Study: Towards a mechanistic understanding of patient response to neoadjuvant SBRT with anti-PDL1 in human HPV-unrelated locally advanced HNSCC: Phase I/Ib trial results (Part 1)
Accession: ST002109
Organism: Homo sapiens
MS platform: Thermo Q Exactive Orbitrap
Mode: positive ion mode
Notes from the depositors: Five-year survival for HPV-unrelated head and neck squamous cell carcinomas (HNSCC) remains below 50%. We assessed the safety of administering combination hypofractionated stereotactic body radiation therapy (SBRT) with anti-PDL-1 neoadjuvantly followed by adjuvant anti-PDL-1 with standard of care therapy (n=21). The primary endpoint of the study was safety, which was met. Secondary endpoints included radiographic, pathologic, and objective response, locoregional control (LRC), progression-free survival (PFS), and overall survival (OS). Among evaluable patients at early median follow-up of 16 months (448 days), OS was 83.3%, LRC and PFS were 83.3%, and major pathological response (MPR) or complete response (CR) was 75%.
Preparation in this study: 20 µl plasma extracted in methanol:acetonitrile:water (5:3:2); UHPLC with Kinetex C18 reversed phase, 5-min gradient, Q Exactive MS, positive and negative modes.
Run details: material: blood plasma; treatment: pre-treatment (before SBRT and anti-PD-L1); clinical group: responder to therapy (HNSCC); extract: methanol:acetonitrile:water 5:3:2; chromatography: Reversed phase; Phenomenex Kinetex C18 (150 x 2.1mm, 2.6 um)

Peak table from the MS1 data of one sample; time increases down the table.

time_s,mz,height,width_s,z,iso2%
66,107.086,2.1e4,4,-,-
66,389.973,2.0e4,2,-,-
66,159.065,2.0e4,6,-,-
67,109.065,2.2e4,4,-,-
67,70.030,4.3e4,11,-,-
67,130.159,2.4e4,6,-,-
68,126.103,5.7e4,46,-,-
68,485.113,1.8e4,3,-,-
68,121.085,2.4e5,20,-,-
68,87.092,7.4e4,50,-,-
68,173.030,6.8e4,45,-,-
68,345.129,5.0e4,8,-,-
68,181.993,3.7e4,25,-,-
68,359.029,2.6e4,6,-,-
68,105.092,2.5e4,15,-,-
68,179.107,2.3e4,12,-,-
69,148.019,2.3e5,47,-,-
69,112.018,1.2e5,39,-,-
69,111.520,8.7e4,35,-,-
69,168.016,4.5e4,48,-,-
69,328.103,3.8e4,8,-,-
69,482.154,3.3e4,12,-,-
69,158.986,3.1e4,32,-,-
69,123.049,2.9e4,11,-,-
69,182.058,2.7e4,3,-,-
69,206.100,2.6e4,7,-,-
69,110.522,2.3e4,9,-,-
69,207.985,2.2e4,5,-,-
70,156.991,8.0e4,40,-,-
70,113.108,2.3e4,15,-,-
70,194.081,2.2e4,11,-,-
70,126.956,2.0e4,5,-,-
70,107.050,3.1e4,20,-,-
70,90.977,2.5e4,11,-,-
70,130.123,1.9e4,2,-,-
70,102.536,1.7e5,37,-,-
71,164.071,1.8e4,4,-,-
71,83.537,4.9e4,48,-,-
71,71.050,1.9e4,6,-,-
72,129.055,9.3e4,4,-,-
